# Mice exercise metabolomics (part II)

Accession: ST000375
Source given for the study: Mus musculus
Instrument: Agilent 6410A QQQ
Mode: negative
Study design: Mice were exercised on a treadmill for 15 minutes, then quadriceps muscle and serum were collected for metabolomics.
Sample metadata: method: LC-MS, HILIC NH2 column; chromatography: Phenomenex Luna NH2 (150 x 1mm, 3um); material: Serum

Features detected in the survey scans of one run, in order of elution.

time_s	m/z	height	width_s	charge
516	230.984	1.2e3	11	-
517	914.048	1.1e3	24	-
517	417.073	1.1e3	59	-
518	537.006	4.0e3	28	-
518	128.037	2.8e3	12	-
518	299.103	2.2e3	21	-
518	198.026	2.1e3	13	-
518	288.976	1.2e3	13	-
518	541.133	8.9e2	21	-
518	380.974	8.6e2	16	-
519	522.034	1.9e3	27	-
519	918.063	9.3e2	27	-
520	750.496	2.8e3	42	1
520	793.045	1.3e3	21	-
521	918.056	1.1e3	16	1
521	132.085	1.1e3	17	-
521	709.461	1.0e3	23	2
522	283.265	3.1e3	66	-
522	197.031	2.0e3	13	-
522	809.018	9.3e2	17	-
523	59.015	1.5e3	79	-
523	279.232	1.1e3	20	-
526	558.988	1.1e3	25	-
527	543.015	2.2e3	22	-
527	751.502	8.6e2	15	-
527	380.977	8.5e2	37	-
529	288.978	1.2e3	17	-
530	167.044	2.1e3	28	-
530	308.034	1.4e3	18	-
530	288.974	9.6e2	17	-
530	433.974	9.2e2	18	-
531	710.973	3.9e3	25	-
531	157.124	2.5e3	79	-
531	109.042	1.9e3	22	-
532	285.101	2.7e3	89	-
532	418.001	2.0e3	24	-
532	256.237	1.5e3	64	-
532	227.066	9.0e2	10	-
533	751.507	9.9e2	19	-
534	313.114	1.8e3	18	-
535	125.093	1.2e3	7	-
536	205.019	1.8e3	16	-
538	203.022	4.1e3	26	-
538	187.100	2.0e3	20	-
538	125.096	1.4e3	16	-
538	751.007	1.2e3	11	-
539	739.003	2.7e3	36	-
539	180.991	1.2e3	65	-
539	235.181	9.2e2	9	-
541	697.464	1.6e3	25	2
541	705.990	9.4e2	80	-
542	738.500	4.1e3	41	1
542	159.103	2.1e3	21	-
542	205.022	1.4e3	20	-
542	330.978	1.1e3	59	-
542	218.996	9.4e2	11	-
543	130.993	1.6e3	70	-
543	235.183	1.3e3	29	-
543	750.999	9.4e2	20	1
544	297.112	3.0e3	22	-
544	346.120	2.9e3	27	-
544	241.219	9.6e2	84	-
545	183.964	1.8e3	42	-
546	230.986	1.4e3	39	-
547	196.031	1.4e3	10	-
547	227.202	1.0e3	53	-
547	121.031	9.7e2	11	-
548	177.043	9.3e2	28	-
548	194.906	8.6e2	16	-
549	698.469	1.9e3	27	-
549	265.149	9.6e2	38	-
550	726.498	4.0e3	37	-
550	248.042	1.6e3	16	-
550	208.071	1.3e3	68	-
550	280.984	1.3e3	49	-
550	701.196	8.8e2	10	-
552	143.108	1.7e3	78	-
552	740.006	9.0e2	28	-
553	698.971	1.5e3	24	2
554	176.048	1.4e3	19	-
554	168.035	1.2e3	15	-
555	223.041	1.3e3	26	-
557	713.491	2.1e3	41	2
557	727.000	1.8e3	39	-
557	171.139	1.6e3	70	-
557	154.948	1.4e3	41	-
558	136.892	1.3e3	43	-
559	232.925	8.7e2	20	-
560	699.980	8.8e2	33	-
561	193.056	2.0e3	11	-
561	316.063	1.4e3	6	-
562	193.054	1.6e3	32	-
562	199.806	1.3e3	61	-
562	161.995	1.1e3	20	-
563	616.362	1.2e3	12	2
564	195.045	1.7e3	25	-
564	176.045	1.5e3	31	-
564	325.026	1.5e3	19	-
565	325.020	1.6e3	21	-
565	714.497	1.0e3	21	-
565	417.075	9.7e2	27	-
566	339.036	1.9e3	36	-
566	227.204	1.2e3	13	-
567	195.041	2.1e3	20	-
567	265.145	1.2e3	8	-
568	321.130	1.2e3	20	-
569	263.055	3.2e3	31	-
569	330.081	1.8e3	30	-
569	293.177	8.9e2	12	-
570	288.069	1.3e3	26	-
570	121.031	9.3e2	26	-
571	276.052	1.5e3	26	-
571	256.239	1.1e3	17	-
571	154.175	9.6e2	8	-
572	134.895	4.1e3	34	-
572	316.065	1.7e3	20	-
572	182.011	1.6e3	16	-
572	347.095	1.3e3	11	-
572	235.042	1.0e3	22	-
573	248.043	3.4e3	23	-
573	345.090	2.9e3	27	-
574	331.104	1.8e3	22	-
574	209.022	9.6e2	10	-
574	346.109	9.5e2	16	-
574	332.082	9.3e2	18	-
575	592.362	2.0e3	9	2
575	277.056	1.1e3	17	-
576	212.021	1.9e3	24	-
576	1187.749	1.6e3	10	1
576	334.149	1.5e3	23	-
576	689.439	1.3e3	33	-
577	701.191	3.4e3	34	1
577	258.921	2.3e3	9	-
577	1185.734	2.0e3	8	1
577	388.134	1.6e3	18	-
577	341.036	1.2e3	8	-
577	137.037	1.2e3	18	-
577	208.071	1.1e3	29	-
577	265.144	1.1e3	9	-
578	274.053	3.6e3	27	-
578	297.133	2.1e3	10	-
578	210.933	1.9e3	24	-
578	593.370	1.8e3	9	2
578	171.138	1.5e3	46	-
578	217.118	1.5e3	19	-
578	330.919	1.3e3	18	-
578	250.040	1.2e3	10	-
578	194.906	1.0e3	15	-
579	172.959	2.3e3	33	-
579	232.923	1.2e3	7	-
579	329.094	1.1e3	23	-
580	213.053	1.5e3	10	-
580	312.909	1.3e3	17	-
580	173.086	1.1e3	9	-
580	154.948	1.1e3	16	-
581	522.284	1.3e3	11	-
582	300.038	2.1e3	12	-
582	160.842	1.7e3	27	-
582	323.097	1.1e3	9	-
582	413.058	8.8e2	8	-
582	392.959	8.7e2	6	-
583	113.036	3.8e3	14	-
583	308.087	1.5e3	8	-
583	162.840	1.4e3	31	-
584	405.070	3.4e3	9	1
584	419.087	3.2e3	7	-
584	269.980	2.3e3	11	-
584	192.999	2.2e3	10	-
584	535.169	1.0e3	7	-
584	272.978	9.9e2	13	-
584	418.092	9.3e2	8	-
585	205.018	2.2e3	16	-
586	189.005	1.8e3	11	-
586	287.990	1.4e3	12	-
586	194.991	1.1e3	14	-
587	280.980	1.0e3	16	-
591	195.811	2.4e3	124	-
591	212.019	1.0e3	6	-
591	299.989	8.8e2	6	-
592	197.808	2.9e3	128	-
592	199.805	1.3e3	47	-
593	214.049	3.8e3	22	-
593	416.165	9.7e2	12	-
593	129.018	9.0e2	13	-
594	414.988	8.8e2	12	-
595	146.983	4.1e3	21	-
595	188.170	8.9e2	18	-
596	171.028	3.9e3	45	-
596	476.154	1.3e3	11	-
596	371.006	1.1e3	12	-
598	301.097	1.7e3	18	-
598	433.121	1.4e3	17	-
600	315.108	1.2e3	20	-
600	261.091	1.1e3	9	-
601	364.129	1.9e3	19	1
601	217.012	1.3e3	16	-
601	167.100	1.3e3	6	-
602	648.217	2.2e3	21	-
603	275.092	3.0e3	21	1
603	367.102	1.8e3	12	-
604	1041.401	2.3e3	15	1
604	905.337	2.2e3	21	-
604	387.115	1.1e3	16	-
605	178.098	2.3e3	21	-
605	151.052	2.3e3	20	-
605	910.322	1.0e3	17	-
605	576.155	8.6e2	23	-
606	167.015	1.3e3	6	-
606	837.256	1.2e3	21	-
606	193.056	1.1e3	7	-
607	906.339	9.3e2	22	1
608	279.070	1.3e3	5	-
608	649.220	9.1e2	17	-
608	307.105	8.8e2	10	-
609	1083.385	2.2e3	13	1
609	217.052	1.1e3	7	-
609	277.088	9.8e2	16	-
609	413.078	9.1e2	23	-
610	323.098	3.2e3	23	1
610	137.037	1.7e3	7	-
610	199.041	1.1e3	6	-
610	262.098	1.1e3	19	-
610	577.150	1.0e3	23	-
610	322.120	1.0e3	10	-
611	575.151	2.4e3	23	-
611	665.215	1.3e3	18	-
611	523.200	1.2e3	11	-
611	373.111	9.9e2	20	-
612	160.062	3.2e3	9	-
612	241.217	9.8e2	22	-
612	523.205	9.0e2	12	-
612	258.078	8.8e2	11	-
613	617.136	4.0e3	18	-
613	201.048	1.7e3	7	-
613	332.105	1.3e3	13	-
613	371.005	1.0e3	21	-
614	879.239	1.9e3	12	1
614	373.004	9.2e2	15	-
615	619.133	3.1e3	18	1
615	193.055	1.8e3	121	-
615	359.034	1.7e3	17	-
616	675.095	1.6e3	16	1
616	324.095	1.1e3	30	-
616	679.090	9.7e2	17	-
616	227.200	8.8e2	5	-
616	112.051	8.5e2	19	-
617	321.055	1.1e3	24	-
617	129.019	9.4e2	14	-
618	205.019	1.8e3	43	-
618	152.938	9.3e2	7	-
619	414.989	3.2e3	29	-
619	268.086	1.4e3	19	-
619	356.036	1.2e3	19	-
619	735.050	1.0e3	16	-
619	111.008	9.7e2	24	-
619	193.007	8.9e2	8	-
620	319.057	3.0e3	28	-
620	256.079	2.4e3	12	-
620	474.946	1.0e3	18	-
620	806.988	8.6e2	24	-
621	313.047	2.0e3	11	-
621	470.949	1.3e3	30	-
621	280.983	1.0e3	31	-
621	438.164	8.5e2	11	-
622	412.991	3.2e3	24	1
622	458.225	3.1e3	9	1
622	285.101	1.9e3	24	-
622	276.065	1.5e3	9	-
622	377.015	1.5e3	30	-
622	212.026	1.2e3	17	-
622	222.017	1.2e3	12	-
622	88.042	1.2e3	8	-
622	436.970	8.7e2	27	-
623	146.083	3.2e3	12	-
623	199.808	1.1e3	12	-
623	437.207	1.0e3	8	-
625	298.989	1.6e3	19	-
625	216.096	1.4e3	4	-
625	176.045	1.3e3	27	-
625	726.498	1.1e3	24	-
626	154.947	1.8e3	13	-
626	413.077	1.1e3	17	-
626	248.047	9.2e2	6	-
627	134.897	3.0e3	39	-
627	472.947	1.7e3	25	-
627	148.987	1.4e3	12	-
627	416.993	1.3e3	26	-
627	379.013	1.1e3	31	-
627	136.895	1.1e3	29	-
628	383.115	2.4e3	18	1
628	171.140	1.3e3	13	-
628	223.019	9.0e2	15	-
629	270.977	2.2e3	21	-
629	288.989	1.3e3	7	-
629	230.987	1.1e3	34	-
629	256.854	9.6e2	7	-
630	274.054	1.9e3	36	-
630	309.111	1.8e3	11	-
630	208.941	1.5e3	17	-
630	419.088	9.4e2	23	-
631	216.099	2.4e3	14	-
631	152.996	9.9e2	11	-
631	112.053	9.3e2	109	-
632	268.800	8.7e2	12	-
633	249.036	3.3e3	31	-
634	417.066	8.8e2	14	-
635	345.087	1.1e3	28	-
636	199.806	1.5e3	32	-
636	345.091	9.0e2	23	-
638	94.926	2.4e3	38	-
638	227.202	1.0e3	21	-
640	145.063	1.0e3	21	-
641	152.940	2.0e3	35	-
641	233.001	9.2e2	38	-
641	248.839	9.0e2	25	-
641	199.171	8.6e2	28	-
642	149.045	1.5e3	14	-
642	268.802	1.2e3	21	-
643	181.024	2.1e3	27	-
643	185.023	1.6e3	11	-
644	92.929	3.5e3	37	-
645	181.019	2.0e3	9	-
645	195.122	8.9e2	12	-
646	208.937	1.8e3	17	-
646	150.887	1.5e3	33	-
646	115.077	1.3e3	165	-
646	198.967	9.9e2	12	-
646	238.887	9.7e2	21	-
647	200.891	1.3e3	21	-
647	171.139	1.3e3	62	-
647	210.931	1.1e3	15	-
647	132.923	1.0e3	27	-
648	152.884	1.9e3	30	-
648	232.924	1.7e3	27	-
648	188.940	1.5e3	26	-
648	258.848	1.4e3	28	-
648	160.843	1.4e3	46	-
648	122.969	1.3e3	25	-
649	142.022	1.1e3	71	-
649	248.045	1.0e3	18	-
649	246.899	9.1e2	29	-
649	250.836	8.8e2	24	-
650	176.984	3.1e3	85	-
650	256.852	1.8e3	32	-
650	198.893	1.7e3	26	-
650	286.909	1.5e3	21	-
650	217.088	1.2e3	5	-
651	116.970	2.6e3	34	-
651	118.969	8.6e2	28	-
653	131.083	1.3e3	45	-
653	469.101	1.2e3	20	1
653	198.963	1.1e3	30	-
653	180.929	9.8e2	33	-
654	173.105	4.4e3	51	1
654	255.112	1.7e3	7	-
654	162.840	1.3e3	46	-
655	231.066	1.0e3	10	-
656	460.928	9.7e2	31	-
657	364.996	1.8e3	28	-
657	458.931	1.7e3	30	-
657	402.970	1.2e3	33	-
657	121.030	8.6e2	33	-
658	456.933	1.4e3	11	-
659	345.012	1.6e3	24	-
659	137.036	1.5e3	17	-
659	707.015	1.3e3	10	-
659	705.022	1.1e3	18	-
659	545.162	1.0e3	18	-
659	648.068	9.2e2	17	-
660	230.988	1.2e3	22	-
660	367.023	8.7e2	7	-
661	489.164	3.4e3	11	-
661	327.023	2.0e3	25	1
661	897.148	1.8e3	14	-
661	895.154	1.6e3	14	1
661	263.058	1.2e3	12	-
661	605.084	1.2e3	18	-
661	611.086	1.0e3	14	-
662	837.194	4.2e3	13	-
662	269.064	3.7e3	18	-
662	495.170	3.4e3	14	1
662	283.265	3.2e3	130	-
662	547.125	2.1e3	11	1
662	163.100	1.6e3	14	-
662	517.149	1.3e3	14	-
662	384.981	1.2e3	15	-
662	372.099	1.1e3	16	-
662	152.084	1.0e3	21	-
662	230.056	9.3e2	12	-
663	1027.322	3.0e3	10	1
663	329.085	2.9e3	17	-
663	362.998	2.8e3	23	-
663	487.205	2.8e3	16	1
663	553.128	2.2e3	13	1
663	1085.281	1.6e3	11	1
663	263.055	1.4e3	51	-
663	218.056	1.3e3	17	-
663	795.213	1.3e3	10	-
663	955.107	1.0e3	15	-
663	337.115	9.0e2	13	-
